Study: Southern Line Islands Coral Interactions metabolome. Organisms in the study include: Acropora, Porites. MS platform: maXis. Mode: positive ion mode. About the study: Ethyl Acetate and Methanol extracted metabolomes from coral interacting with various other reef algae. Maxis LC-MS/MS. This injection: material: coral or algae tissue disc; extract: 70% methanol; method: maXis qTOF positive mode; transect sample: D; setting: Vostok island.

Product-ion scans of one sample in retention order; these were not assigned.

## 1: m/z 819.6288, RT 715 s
(99.0795,0.28) (137.0561,0.23) (221.0728,0.23) (225.0472,0.28) (226.9490,0.51) (227.9498,0.24) (259.1448,0.22) (295.1027,0.24)
(314.1055,0.31) (325.1325,0.23) (338.1811,0.22) (354.9090,0.22) (376.2487,0.23) (394.1981,0.23) (409.2371,0.27) (447.3167,0.28)
(459.3305,0.25) (477.3136,0.37) (508.5965,0.26) (511.5544,0.23) (522.5991,0.32) (523.6074,0.37) (634.8766,0.23) (668.8580,0.23)
(685.4326,0.40) (742.6701,0.26) (815.5459,0.24) (817.5658,1.00)

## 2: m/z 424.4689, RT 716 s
(123.0414,0.72) (137.0631,0.48) (153.0930,0.52) (165.0604,0.53) (167.1408,0.44) (172.1669,0.54) (181.0809,0.43) (189.8933,0.50)
(190.9837,0.49) (193.0827,0.43) (200.2007,1.00) (207.1302,0.41) (219.0562,0.39) (219.0944,0.40) (222.9857,0.42) (274.1559,0.46)
(296.3343,0.53) (297.3328,0.83) (309.1660,0.50) (327.1994,0.45) (329.1320,0.46) (337.1679,0.80) (342.8677,0.39) (347.2897,0.48)
(359.1814,0.44) (360.1742,0.42) (397.2389,0.40) (422.2968,0.72)

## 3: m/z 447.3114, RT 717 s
(106.9480,1.00) (107.9659,0.61) (123.0427,0.44) (175.0329,0.36) (175.9531,0.36) (178.9864,0.76) (190.9772,0.36) (199.0316,0.35)
(226.9490,0.59) (235.1253,0.40) (247.0577,0.50) (250.1481,0.40) (259.0249,0.38) (293.1281,0.35) (312.3249,0.43) (313.1979,0.36)
(319.1905,0.35) (321.1997,0.59) (334.8530,0.37) (337.1698,0.36) (358.2408,0.36) (385.3272,0.38) (389.3041,0.40) (445.2252,0.77)
(445.2841,0.68) (445.3008,0.44) (445.3223,0.85) (445.3593,0.48)

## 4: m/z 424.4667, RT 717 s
(109.0994,0.16) (121.0960,0.17) (123.0425,0.17) (123.1150,0.15) (137.1287,0.14) (160.0453,0.18) (165.0825,0.17) (172.1665,1.00)
(181.0808,0.20) (183.1888,0.15) (192.1452,0.15) (197.0708,0.26) (218.0839,0.14) (219.0962,0.17) (221.1160,0.16) (226.9430,0.16)
(255.1252,0.20) (269.0668,0.17) (275.1242,0.18) (287.0836,0.15) (287.1916,0.14) (296.2168,0.15) (296.3228,0.15) (305.1799,0.18)
(306.2031,0.15) (320.1007,0.17) (359.2587,0.16) (422.2243,0.18)

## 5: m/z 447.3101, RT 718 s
(109.0640,0.28) (123.0386,0.51) (124.0841,0.28) (158.9631,0.30) (179.1088,0.30) (193.0428,0.28) (219.1285,0.34) (233.1100,0.29)
(236.1282,0.28) (240.9977,0.29) (260.1439,0.30) (262.1574,0.36) (278.1797,0.34) (279.1273,0.29) (289.1457,0.30) (291.0971,0.30)
(297.0325,0.30) (335.2224,0.36) (357.2355,0.32) (359.2558,0.32) (399.2345,0.67) (403.2692,0.30) (407.2198,0.30) (429.2226,0.29)
(445.1444,0.38) (445.2661,0.93) (445.3298,1.00) (445.3644,0.81)

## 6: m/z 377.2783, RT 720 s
(99.0851,0.27) (107.0409,0.29) (107.9685,0.36) (123.0470,0.28) (127.0328,0.29) (158.9562,0.31) (165.0854,0.31) (167.1788,0.27)
(173.0167,0.25) (193.0820,0.26) (221.1134,0.28) (223.0949,0.26) (225.1420,0.28) (226.9494,0.33) (233.1075,0.25) (251.1167,0.28)
(263.1257,0.33) (263.1569,0.45) (294.1826,0.28) (309.1310,0.26) (315.1777,0.27) (317.2057,0.29) (317.2517,0.25) (318.1777,0.26)
(359.2419,0.51) (360.2409,0.27) (375.2344,1.00) (375.2867,0.31)

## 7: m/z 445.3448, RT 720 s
(116.0530,0.35) (147.0290,0.32) (157.0208,0.35) (161.1049,0.33) (225.1091,0.32) (239.0802,0.33) (244.0608,0.30) (247.1676,0.59)
(259.2817,0.42) (263.1516,0.32) (273.2263,0.35) (289.1755,0.32) (293.1696,0.54) (321.2383,0.52) (347.3033,0.40) (357.1874,0.31)
(359.2090,0.32) (359.2594,0.35) (375.2327,0.35) (379.0632,0.33) (387.2526,0.32) (387.2844,0.32) (399.2632,0.35) (443.2326,0.43)
(443.2774,0.55) (443.3108,0.90) (443.3524,1.00) (445.3405,0.67)

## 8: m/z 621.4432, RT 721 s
(129.9884,0.24) (137.1253,0.45) (155.0638,0.25) (165.0826,0.25) (177.0824,0.24) (181.0481,0.25) (212.0971,0.35) (216.9232,0.83)
(224.9655,0.24) (226.9511,0.59) (233.1467,0.26) (235.1324,0.24) (284.2993,0.23) (299.1118,0.25) (311.2882,0.25) (312.3004,0.23)
(325.1617,0.26) (333.2816,0.25) (335.1227,0.28) (483.3346,0.29) (493.1905,0.31) (493.2568,0.24) (507.3200,0.31) (607.0626,0.26)
(618.5805,0.29) (619.3202,0.68) (619.4106,1.00) (619.4783,0.42)

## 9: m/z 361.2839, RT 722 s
(106.1039,0.33) (123.0402,0.43) (147.1159,0.35) (158.9618,1.00) (161.0544,0.34) (161.1352,0.49) (163.0662,0.33) (179.1067,0.39)
(185.1150,0.48) (188.1277,0.47) (193.0821,0.35) (220.1025,0.33) (226.9420,0.36) (226.9675,0.41) (227.0365,0.38) (249.1116,0.42)
(249.1745,0.35) (266.1013,0.34) (266.1890,0.36) (275.1578,0.39) (275.1941,0.35) (313.1950,0.34) (318.1956,0.45) (334.1984,0.33)
(343.1651,0.37) (345.2256,0.55) (359.1869,0.34) (359.2331,0.40)

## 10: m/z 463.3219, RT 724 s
(123.0451,0.31) (125.0217,0.33) (125.1018,0.31) (158.9644,0.30) (163.0736,0.30) (165.0851,0.38) (179.1037,0.35) (194.0953,0.34)
(213.1419,0.35) (221.1072,0.30) (225.1058,0.30) (233.1862,0.32) (237.1078,0.35) (263.1624,0.33) (270.2337,0.30) (277.1451,0.32)
(277.2048,0.31) (287.1107,0.30) (307.2315,0.35) (336.3590,0.30) (347.2583,0.34) (349.1642,0.30) (373.3414,0.34) (374.2342,0.32)
(376.2506,0.31) (395.2170,0.31) (445.2860,0.30) (461.3274,1.00)

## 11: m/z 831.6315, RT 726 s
(159.1098,0.26) (226.9509,1.00) (228.9520,0.26) (270.9766,0.27) (282.0003,0.29) (349.1520,0.26) (359.2169,0.29) (362.9257,0.57)
(367.3008,0.30) (383.1537,0.28) (411.0322,0.26) (420.8796,0.31) (422.8718,0.63) (425.1334,0.34) (430.9110,0.40) (436.4815,0.28)
(437.8757,0.27) (491.1145,0.26) (497.2885,0.26) (522.5909,0.61) (523.5991,0.38) (563.2885,0.27) (570.8483,0.27) (579.2582,0.27)
(583.3708,0.32) (625.3223,0.31) (678.9032,0.27) (829.6910,0.37)

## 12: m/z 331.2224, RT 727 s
(91.0502,0.66) (109.1034,1.00) (175.1458,0.53) (184.1136,0.60) (192.0731,0.92) (193.0785,0.64) (197.1068,0.68) (219.0928,0.75)
(229.1036,0.92) (233.1158,0.72) (252.7617,0.77) (261.1365,0.68) (271.1599,0.51) (275.1666,0.62) (314.0997,0.60) (315.0352,0.36)

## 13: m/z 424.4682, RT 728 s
(143.0311,0.06) (143.1048,0.07) (147.1281,0.06) (149.1485,0.08) (152.1337,0.06) (155.0691,0.07) (172.1694,1.00) (173.1741,0.16)
(177.0827,0.07) (179.0988,0.08) (179.1387,0.07) (186.1815,0.12) (195.0647,0.06) (199.1472,0.10) (200.2006,0.41) (227.8561,0.08)
(228.2312,0.12) (242.2392,0.07) (256.2643,0.10) (277.1458,0.07) (281.1362,0.06) (289.1317,0.08) (308.1574,0.08) (308.3321,0.06)
(367.2204,0.09) (383.2447,0.06) (404.2784,0.07) (421.2769,0.06)

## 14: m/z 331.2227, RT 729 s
(123.0778,0.55) (123.1109,0.62) (128.9537,0.49) (145.1023,0.53) (166.0716,0.65) (175.0702,0.44) (185.0664,0.45) (193.1568,0.41)
(199.0911,0.26) (216.0611,0.40) (232.2060,0.53) (240.2626,1.00) (257.1039,0.37) (263.1259,0.44) (273.1410,0.45) (274.1386,0.42)
(275.1216,0.64) (276.2022,0.85) (291.1184,0.58) (328.3769,0.32) (329.1880,0.82)

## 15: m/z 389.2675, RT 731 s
(121.0981,0.75) (123.0801,0.91) (177.1218,0.68) (179.1061,0.70) (183.0943,1.00) (203.1039,0.84) (235.2328,0.68) (237.1140,0.79)
(246.0792,0.73) (252.9930,0.68) (253.1386,0.70) (254.8611,0.79) (270.9962,0.68) (275.1309,0.80) (314.1811,0.70) (317.1587,0.68)
(317.2154,0.73) (318.1626,0.70) (319.1112,0.71) (325.7911,0.70) (331.1841,0.68) (334.2192,0.73) (347.2418,0.79) (358.2254,0.77)
(362.7413,0.75) (373.2371,0.75) (387.1956,0.87) (387.2324,0.75)

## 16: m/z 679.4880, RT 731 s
(111.0057,0.29) (111.1189,0.29) (177.0794,0.29) (207.0372,0.28) (221.0843,0.43) (226.9469,1.00) (239.1011,0.34) (249.1642,0.28)
(295.1060,0.38) (339.0103,0.26) (341.0187,0.43) (341.1943,0.28) (341.2935,0.27) (355.0643,0.59) (359.0262,0.34) (424.4496,0.31)
(429.0898,0.58) (435.2603,0.29) (475.0026,0.27) (489.0523,0.41) (489.2972,0.34) (506.5529,0.29) (551.3201,0.32) (579.3731,0.30)
(608.4036,0.32) (608.5043,0.33) (663.4559,0.51) (677.3930,0.32)

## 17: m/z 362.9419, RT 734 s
(122.0647,0.12) (127.1502,0.13) (141.0179,0.17) (158.9635,0.79) (194.0904,0.11) (209.1147,0.12) (215.0451,0.12) (223.0872,0.13)
(223.1109,0.12) (226.9496,0.53) (227.0226,0.13) (233.2242,0.11) (251.1653,0.11) (275.1672,0.12) (277.1404,0.15) (293.1745,0.15)
(295.1169,0.11) (303.1687,0.15) (305.1369,0.13) (323.1943,0.12) (345.1460,0.14) (346.1636,0.12) (347.1655,0.13) (347.2124,0.12)
(361.1644,0.47) (361.1926,0.29) (361.2266,0.74) (361.2739,1.00)

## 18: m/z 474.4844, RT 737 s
(115.0821,0.45) (116.0536,0.81) (123.0429,0.35) (135.0064,0.43) (135.0434,0.53) (139.0745,0.44) (161.0904,0.44) (163.1406,0.39)
(172.1161,1.00) (215.1062,0.39) (223.1286,0.40) (226.9518,0.40) (250.1158,0.42) (263.1205,0.41) (264.1190,0.45) (271.0932,0.36)
(291.1636,0.37) (293.1334,0.36) (315.1614,0.38) (333.1687,0.41) (359.2572,0.43) (411.3137,0.47) (415.3582,0.53) (417.1795,0.40)
(429.2647,0.38) (439.3003,0.42) (471.7807,0.36) (472.4838,0.76)

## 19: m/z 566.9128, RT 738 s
(155.0297,0.08) (158.9620,0.43) (178.1069,0.08) (199.8532,0.09) (208.1367,0.07) (213.1050,0.07) (226.9508,1.00) (232.7618,0.08)
(242.2447,0.11) (284.3008,0.08) (291.1834,0.07) (297.1026,0.07) (321.1678,0.07) (351.1241,0.08) (355.1787,0.06) (361.1264,0.07)
(399.3199,0.06) (441.3418,0.09) (457.4083,0.06) (493.2146,0.07) (517.4320,0.06) (518.5690,0.07) (563.3805,0.13) (564.3742,0.13)
(564.5946,0.09) (564.8326,0.06) (565.3505,0.28) (565.3904,0.08)

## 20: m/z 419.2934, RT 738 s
(123.0405,0.32) (123.0780,0.30) (125.0110,0.30) (158.9626,0.30) (165.0168,0.33) (174.1106,0.30) (179.0618,0.32) (179.0991,0.30)
(180.0673,0.39) (207.0957,0.35) (221.0519,0.31) (237.1132,0.33) (256.0682,0.34) (263.1167,0.30) (279.1579,0.33) (307.1630,0.30)
(313.2028,0.30) (315.1538,0.30) (333.2393,0.41) (351.1726,0.31) (365.2077,0.42) (389.2656,0.32) (401.2274,0.31) (405.1915,0.34)
(416.3052,0.37) (417.2589,1.00) (417.2963,0.81) (417.3685,0.50)

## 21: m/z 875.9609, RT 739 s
(109.1041,0.06) (139.0907,0.06) (158.9678,0.10) (215.1232,0.14) (216.1288,0.06) (217.1013,0.06) (218.1025,0.07) (221.1188,0.05)
(226.9499,0.19) (244.1672,0.06) (251.2025,0.05) (294.9417,0.10) (316.1828,0.05) (325.0856,0.07) (421.2295,0.06) (424.4519,1.00)
(425.4543,0.16) (429.2495,0.06) (433.2505,0.07) (450.4706,0.06) (453.8522,0.06) (522.5978,0.12) (601.2531,0.06) (636.8810,0.06)
(705.6771,0.06) (707.4495,0.07) (872.6483,0.09) (873.4407,0.06)

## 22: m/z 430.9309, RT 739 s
(90.9744,0.16) (110.0971,0.16) (113.0615,0.21) (123.0373,0.18) (147.1160,0.19) (158.9630,1.00) (161.0222,0.22) (163.0780,0.16)
(185.0544,0.19) (197.0730,0.18) (221.1419,0.18) (226.9495,0.41) (235.1315,0.19) (241.8320,0.16) (289.1300,0.18) (293.1646,0.17)
(319.1754,0.18) (331.1725,0.17) (345.2977,0.18) (346.2785,0.19) (355.0334,0.18) (359.2555,0.27) (369.2287,0.17) (371.2984,0.17)
(373.2336,0.17) (385.2363,0.16) (389.1447,0.16) (429.3017,0.25)

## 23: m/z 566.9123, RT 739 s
(101.0557,0.09) (125.0991,0.06) (158.9609,0.27) (205.0796,0.06) (218.1302,0.06) (226.9489,1.00) (235.1329,0.06) (251.1942,0.07)
(256.2631,0.07) (268.2962,0.06) (281.2614,0.06) (284.2971,0.09) (285.3015,0.06) (316.1839,0.06) (331.2948,0.07) (339.0864,0.06)
(360.2881,0.07) (452.4843,0.10) (465.9407,0.06) (499.3874,0.07) (535.3326,0.07) (550.5815,0.07) (563.3730,0.18) (563.8352,0.12)
(564.3754,0.16) (564.6096,0.09) (565.2836,0.07) (565.3755,0.09)

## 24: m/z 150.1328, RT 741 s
(45.0446,0.22) (77.0714,0.35) (118.0557,0.31) (120.0776,0.31) (121.0984,0.28) (123.9625,0.34) (131.0641,0.31) (132.0709,0.22)
(133.0758,0.17) (134.0707,0.28) (134.0934,0.55) (135.1025,1.00) (136.0995,0.28) (147.0869,0.20)

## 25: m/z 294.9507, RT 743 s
(121.1051,0.20) (137.0579,0.15) (142.1137,0.15) (158.8293,0.13) (158.9632,1.00) (159.9676,0.12) (160.1364,0.14) (164.1152,0.18)
(172.1174,0.14) (179.1041,0.11) (181.0807,0.19) (182.7908,0.18) (191.1510,0.24) (203.1699,0.12) (207.0580,0.15) (209.0764,0.17)
(219.1027,0.13) (227.9582,0.20) (235.1287,0.11) (236.1361,0.16) (237.1069,0.16) (239.0374,0.16) (239.0835,0.20) (267.1447,0.15)
(278.1706,0.16) (290.9113,0.11) (293.1335,0.29) (293.1721,0.41)

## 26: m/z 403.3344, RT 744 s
(140.0396,0.47) (157.0823,0.61) (163.1009,0.45) (191.0618,0.60) (193.0865,0.99) (221.0886,0.45) (222.0752,0.53) (227.1582,0.55)
(233.1063,0.46) (249.1825,0.45) (261.1071,0.49) (263.0760,0.48) (263.1308,0.56) (265.1008,0.51) (269.0528,0.47) (277.1016,0.57)
(277.1342,0.48) (284.2602,0.57) (313.2087,0.54) (331.2087,0.78) (335.1506,0.70) (340.1832,0.47) (343.2180,0.48) (344.2851,0.48)
(357.2007,0.55) (361.2673,0.47) (401.2162,0.88) (401.3026,1.00)

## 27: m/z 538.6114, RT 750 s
(107.9720,0.17) (141.9078,0.18) (183.0579,0.22) (209.0806,0.18) (226.9531,0.23) (253.1056,0.17) (254.2865,0.30) (257.2697,0.29)
(263.1333,0.17) (268.2976,0.29) (282.3150,0.49) (284.2950,0.39) (286.3101,0.18) (289.1368,0.18) (293.1674,0.19) (295.1576,0.29)
(296.2974,0.17) (371.1853,0.19) (377.3037,0.17) (415.3520,0.17) (468.5136,0.19) (483.5386,0.21) (492.5493,0.20) (497.3348,0.19)
(518.5287,0.17) (535.6036,0.24) (536.5793,1.00) (536.6378,0.21)

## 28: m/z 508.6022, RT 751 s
(49.0547,0.17) (86.9144,0.16) (111.1169,0.17) (130.1540,0.16) (134.8644,0.17) (147.1107,0.16) (167.1707,0.17) (170.0913,0.16)
(215.0318,0.16) (221.1158,0.22) (238.1266,0.16) (255.2903,0.16) (265.0950,0.16) (268.2985,0.22) (270.2792,0.17) (280.1568,0.17)
(282.3514,0.18) (285.1174,0.16) (296.0865,0.16) (317.1801,0.16) (372.1658,0.16) (399.4094,0.20) (487.3286,0.20) (489.2682,0.20)
(505.3258,1.00) (506.3327,0.65) (506.3851,0.26) (506.8342,0.21)

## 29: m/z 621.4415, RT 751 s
(151.1503,0.40) (193.0843,0.39) (226.9495,1.00) (230.9241,0.39) (242.9297,0.44) (249.1455,0.45) (256.2667,0.42) (264.1412,0.39)
(280.9151,0.39) (282.3099,0.54) (284.2966,0.42) (296.3331,0.39) (307.2102,0.40) (319.1789,0.45) (325.1485,0.46) (325.2023,0.46)
(333.0669,0.40) (378.1135,0.40) (435.1230,0.42) (505.0267,0.40) (515.4391,0.44) (520.5737,0.50) (604.6275,0.64) (618.4893,0.40)
(619.2983,0.53) (619.3876,0.47) (619.4361,0.56) (619.4617,0.66)

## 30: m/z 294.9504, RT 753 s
(90.9779,0.24) (123.0438,0.23) (123.0703,0.21) (135.0906,0.31) (137.0991,0.29) (150.1384,0.22) (151.1106,0.23) (155.0904,0.26)
(157.0872,0.31) (158.9621,1.00) (167.0285,0.25) (173.0942,0.21) (191.0892,0.27) (201.1112,0.23) (204.1570,0.29) (226.9466,0.26)
(234.1314,0.22) (235.1245,0.29) (237.1000,0.22) (249.1163,0.22) (277.1870,0.21) (292.1939,0.21) (293.0349,0.32) (293.1218,0.29)
(293.1440,0.33) (293.1694,0.57) (293.2143,0.26) (293.2428,0.23)

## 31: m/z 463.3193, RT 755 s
(95.0845,0.47) (121.1028,0.48) (122.0992,0.54) (158.9646,0.96) (171.0743,0.42) (199.9652,0.47) (209.8597,0.43) (218.0843,0.46)
(226.9549,0.54) (233.1136,0.49) (249.1146,0.42) (251.1261,0.48) (269.1358,0.41) (291.1758,0.42) (293.1720,0.43) (301.1396,0.42)
(315.1917,0.50) (344.2388,0.41) (352.4073,0.41) (363.2049,0.43) (379.2221,0.41) (400.2765,0.47) (401.2403,0.61) (405.1842,0.42)
(405.2167,0.41) (461.2816,1.00) (461.3327,0.52) (461.3616,0.54)

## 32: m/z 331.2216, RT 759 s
(119.0830,0.88) (148.1147,0.78) (152.1090,1.00) (173.0586,0.72) (198.9899,0.59) (203.0960,0.57) (207.8779,0.69) (221.0573,0.78)
(229.0292,0.81) (235.1328,0.59) (236.1839,0.67) (255.1575,0.55) (273.1047,0.66) (273.1672,0.52) (287.1786,0.81) (302.1422,0.62)
(310.1345,0.47) (315.1212,0.55) (316.1821,0.48) (329.0659,0.62) (329.1943,0.41)

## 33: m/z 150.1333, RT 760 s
(92.0485,0.23) (94.0606,0.26) (102.8893,0.27) (106.0640,0.28) (118.0601,0.23) (119.0608,0.28) (120.0785,0.25) (121.0721,0.31)
(121.8970,0.19) (122.0927,0.21) (133.0714,0.63) (134.0754,0.26) (134.0936,0.53) (134.1169,0.09) (134.1469,0.10) (135.1015,1.00)
(136.0764,0.21) (136.1032,0.33) (137.0929,0.21)

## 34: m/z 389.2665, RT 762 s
(122.0267,0.48) (123.0402,0.58) (146.9759,0.48) (154.8757,0.57) (161.0215,0.48) (161.0544,0.51) (178.9974,0.50) (179.1066,0.43)
(184.8849,0.43) (227.0454,0.41) (229.0804,0.43) (233.1154,0.57) (237.1055,0.53) (252.1333,0.54) (252.7532,0.42) (253.1362,0.43)
(262.2000,0.63) (270.8562,0.51) (275.1247,0.58) (287.1888,0.49) (289.1349,0.52) (303.1602,0.49) (313.1752,0.59) (315.1792,0.60)
(335.1670,0.51) (360.7587,0.42) (376.8268,0.51) (387.2360,1.00)

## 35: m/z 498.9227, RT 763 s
(85.0504,0.09) (97.0997,0.09) (123.1215,0.13) (138.1432,0.10) (158.9623,1.00) (170.1925,0.09) (226.9496,0.73) (227.9544,0.17)
(243.2833,0.10) (254.2800,0.20) (267.1144,0.11) (268.2978,0.14) (269.2983,0.10) (331.2094,0.10) (349.0553,0.10) (373.2370,0.09)
(418.2951,0.10) (429.2941,0.12) (478.4932,0.12) (478.5284,0.17) (495.5603,0.38) (496.2705,0.18) (496.3337,0.21) (496.5466,0.41)
(497.2315,0.15) (497.3227,0.15) (497.3329,0.14) (497.3777,0.16)

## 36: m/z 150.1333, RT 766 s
(105.0649,0.30) (106.0526,0.42) (107.0697,0.27) (108.0771,0.40) (119.0613,0.38) (120.0778,0.39) (122.0838,0.30) (132.0778,0.23)
(133.0742,0.80) (134.0431,0.23) (134.0971,0.79) (135.1033,1.00) (137.1068,0.41)

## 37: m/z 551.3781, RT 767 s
(109.0996,0.21) (156.9409,0.21) (164.9192,0.21) (210.0789,0.18) (210.9799,0.20) (212.0916,0.22) (249.1806,0.20) (254.2835,1.00)
(256.2623,0.38) (264.2051,0.19) (268.2924,0.35) (282.2818,0.18) (282.3103,0.45) (282.3453,0.28) (288.0393,0.18) (300.3285,0.20)
(321.2123,0.26) (325.0918,0.20) (357.2362,0.19) (425.1960,0.23) (492.5509,0.19) (505.5334,0.20) (548.3481,0.32) (548.4487,0.26)
(549.3649,0.24) (549.5806,0.19) (549.6118,0.27) (549.7485,0.23)

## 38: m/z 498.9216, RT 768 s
(111.0815,0.08) (122.0751,0.09) (132.1740,0.09) (135.0498,0.09) (139.1068,0.08) (158.9632,1.00) (159.9670,0.13) (160.9711,0.10)
(161.0368,0.08) (179.0614,0.08) (181.8179,0.09) (182.1885,0.08) (198.1177,0.08) (226.9502,0.62) (244.2600,0.09) (254.2833,0.08)
(272.2929,0.09) (299.1433,0.08) (305.9252,0.10) (309.1329,0.10) (429.2115,0.09) (431.3460,0.09) (495.5669,0.23) (496.3265,0.16)
(496.5478,0.32) (496.5661,0.32) (496.8364,0.10) (497.3277,0.09)

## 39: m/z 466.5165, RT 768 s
(123.0413,0.17) (125.1020,0.21) (130.1612,0.20) (151.1532,0.18) (177.0906,0.20) (210.0329,0.16) (213.8490,0.18) (235.1390,0.17)
(240.1310,0.21) (242.2484,0.16) (243.2687,0.16) (245.1473,0.16) (263.1573,0.18) (266.2118,0.20) (269.1980,0.18) (279.1507,0.16)
(281.3031,0.19) (332.1458,0.19) (337.1304,0.17) (359.2180,0.18) (364.2035,0.25) (377.1709,0.21) (388.2562,0.17) (399.2316,0.17)
(407.1929,0.17) (463.2961,0.23) (463.3764,0.40) (464.2995,1.00)

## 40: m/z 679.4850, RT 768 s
(127.1541,0.28) (136.0695,0.30) (186.1292,0.44) (226.9487,1.00) (270.9771,0.38) (277.1689,0.32) (281.2130,0.30) (311.3099,0.28)
(321.0316,0.30) (342.2183,0.34) (363.9490,0.29) (367.1485,0.29) (388.2170,0.28) (396.2743,0.29) (435.9426,0.33) (447.2395,0.29)
(551.3354,0.51) (571.4876,0.28) (607.3933,0.58) (608.4377,0.33) (611.5150,0.28) (663.4437,0.86) (664.4567,0.57) (676.4961,0.31)
(676.7549,0.42) (677.4442,0.36) (677.5059,0.38) (677.5526,0.29)

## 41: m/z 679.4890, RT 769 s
(121.0637,0.40) (139.0391,0.42) (165.0961,0.45) (173.0172,0.46) (193.0853,0.42) (226.9512,1.00) (249.1845,0.49) (270.9800,0.51)
(273.1415,0.44) (324.1424,0.51) (390.1890,0.41) (391.2749,0.39) (395.1071,0.39) (395.1783,0.40) (408.1462,0.43) (447.9030,0.42)
(473.9266,0.39) (487.3575,0.39) (519.2991,0.42) (551.3305,0.56) (607.3914,0.49) (610.3765,0.42) (616.2060,0.42) (663.4590,0.66)
(676.2853,0.47) (677.3500,0.48) (677.4079,0.86) (677.4409,0.51)

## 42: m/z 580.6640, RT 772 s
(158.9582,0.32) (226.9484,0.37) (242.9268,0.26) (243.9320,0.20) (252.1453,0.17) (254.2812,1.00) (255.2845,0.23) (268.2922,0.24)
(282.3136,0.95) (286.3083,0.21) (286.3352,0.23) (289.1781,0.19) (310.3650,0.21) (353.1541,0.23) (361.3817,0.21) (380.4198,0.18)
(437.2471,0.18) (492.5477,0.26) (493.5363,0.25) (494.5523,0.19) (510.5634,0.20) (513.3625,0.19) (520.5760,0.25) (522.6041,0.19)
(577.3600,0.21) (578.3815,0.23) (578.6223,0.41) (578.8535,0.20)

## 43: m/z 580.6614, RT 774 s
(115.0752,0.33) (175.9428,0.17) (183.0679,0.17) (191.0325,0.16) (197.1158,0.19) (226.9450,0.33) (233.0923,0.17) (237.0747,0.16)
(241.2733,0.22) (254.2801,0.70) (255.2876,0.31) (256.2615,0.23) (257.2696,0.16) (268.2972,0.37) (274.1746,0.20) (282.3149,1.00)
(338.3884,0.16) (347.1771,0.17) (347.2253,0.16) (378.9120,0.18) (464.5649,0.18) (478.2899,0.16) (492.5486,0.44) (493.5571,0.19)
(510.5510,0.19) (520.5818,0.19) (562.5986,0.19) (577.8560,0.16)

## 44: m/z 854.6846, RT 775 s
(46.9042,0.49) (176.1409,0.49) (192.0793,0.45) (226.9522,0.81) (253.1425,0.47) (311.9352,0.48) (319.1970,0.56) (347.1753,0.57)
(351.2575,0.56) (352.9232,0.69) (362.9321,1.00) (373.3574,0.54) (378.9099,0.52) (412.8553,0.45) (423.2038,0.53) (426.2269,0.48)
(445.3807,0.47) (447.8912,0.72) (480.3381,0.47) (506.0394,0.48) (654.0873,0.58) (685.7002,0.46) (742.8681,0.61) (844.5695,0.50)
(851.7711,0.48) (852.8007,0.57) (853.1456,0.48) (853.1832,0.58)

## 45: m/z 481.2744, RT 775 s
(115.1136,0.34) (124.0490,0.34) (137.0882,0.44) (139.0363,0.38) (142.1539,0.35) (151.1507,0.37) (155.0863,0.39) (184.9687,0.38)
(193.0765,0.40) (227.2464,0.38) (229.0261,0.38) (235.1480,0.38) (256.2586,0.39) (258.2686,0.40) (280.1524,0.38) (285.0710,0.37)
(292.2263,0.36) (312.2692,0.53) (319.2255,0.37) (338.1872,0.35) (361.2502,0.38) (365.1725,0.46) (391.2856,0.46) (436.4994,0.35)
(446.2758,0.37) (478.2726,0.82) (479.2842,1.00) (479.3567,0.36)

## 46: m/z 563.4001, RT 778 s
(107.0809,0.09) (137.0578,0.08) (158.9637,0.46) (177.0878,0.08) (226.9496,1.00) (236.0980,0.08) (237.1145,0.10) (278.1834,0.13)
(282.3126,0.13) (284.2964,0.19) (285.3047,0.15) (291.2096,0.08) (313.1727,0.08) (315.0291,0.09) (331.0436,0.10) (335.2213,0.11)
(361.1441,0.09) (365.2217,0.08) (439.4148,0.10) (487.3954,0.09) (520.6016,0.12) (522.3270,0.09) (532.8189,0.08) (560.4334,0.13)
(561.3200,0.18) (561.3644,0.28) (561.4348,0.22) (561.4735,0.09)

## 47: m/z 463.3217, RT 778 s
(149.1264,0.38) (167.0320,0.39) (167.0654,0.31) (179.0985,0.30) (193.0801,0.55) (214.2157,0.31) (217.0800,0.31) (226.9538,0.36)
(242.2440,0.86) (249.1857,0.60) (259.1212,0.31) (270.3157,0.35) (285.1145,0.38) (287.1211,0.32) (305.1803,0.35) (317.0991,0.31)
(353.2146,0.35) (359.1685,0.40) (364.1878,0.32) (400.2100,0.36) (403.2379,0.32) (403.3242,0.38) (404.2064,0.46) (405.2638,0.38)
(434.4016,0.44) (460.3038,0.32) (461.2728,1.00) (461.3268,0.67)

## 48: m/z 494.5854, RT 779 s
(104.9611,0.31) (118.0429,0.35) (121.0614,0.42) (123.0393,0.60) (158.9615,1.00) (185.1396,0.41) (189.0628,0.31) (193.0839,0.31)
(195.0982,0.30) (196.0613,0.32) (221.1109,0.32) (223.1369,0.32) (226.9529,0.48) (236.1323,0.34) (251.1423,0.31) (254.2822,0.35)
(272.1947,0.34) (323.1860,0.30) (335.2065,0.36) (361.1261,0.30) (361.2527,0.43) (378.2312,0.31) (432.3185,0.32) (459.7777,0.33)
(464.5119,0.51) (468.2454,0.35) (491.3252,0.52) (491.5022,0.31)

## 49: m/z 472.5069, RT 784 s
(116.0502,0.37) (135.0032,0.40) (153.0081,0.29) (172.1117,1.00) (173.1154,0.33) (175.0298,0.30) (177.0871,0.30) (191.1390,0.27)
(198.0187,0.33) (237.1014,0.34) (243.1309,0.34) (247.1697,0.40) (263.1308,0.30) (263.8612,0.28) (273.1331,0.36) (287.1125,0.34)
(295.2577,0.28) (303.0896,0.32) (316.3576,0.34) (319.2245,0.29) (333.2806,0.28) (359.0805,0.27) (371.1822,0.29) (421.1081,0.32)
(435.2758,0.28) (455.3768,0.29) (469.3544,0.42) (470.4503,0.40)

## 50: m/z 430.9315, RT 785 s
(90.9780,0.14) (123.1147,0.17) (126.9380,0.15) (145.0200,0.12) (158.9624,1.00) (159.9643,0.14) (164.9926,0.15) (170.9668,0.16)
(198.9889,0.15) (223.1266,0.12) (226.9520,0.24) (257.1855,0.12) (263.1600,0.12) (265.1333,0.14) (275.1564,0.26) (295.1105,0.13)
(297.0901,0.13) (302.1858,0.13) (308.1767,0.12) (333.1570,0.12) (335.1872,0.12) (345.2054,0.12) (357.2347,0.12) (361.2524,0.13)
(403.8961,0.15) (413.2705,0.14) (429.2642,0.20) (429.3102,0.16)

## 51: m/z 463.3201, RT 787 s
(115.0726,0.26) (123.9421,0.34) (158.9595,0.31) (171.0581,0.26) (191.0676,0.29) (193.1255,0.33) (212.1951,0.34) (221.1096,0.27)
(238.1569,0.37) (242.2876,0.28) (247.1229,0.27) (249.1038,0.32) (262.0764,0.38) (270.2887,0.41) (275.1500,0.29) (289.1574,0.27)
(295.1826,0.33) (310.1332,0.30) (313.1867,0.35) (327.2294,0.34) (347.2500,0.29) (348.2225,0.29) (359.2617,0.28) (371.2322,0.27)
(377.2504,0.39) (400.3919,0.31) (446.3120,0.30) (461.2661,1.00)
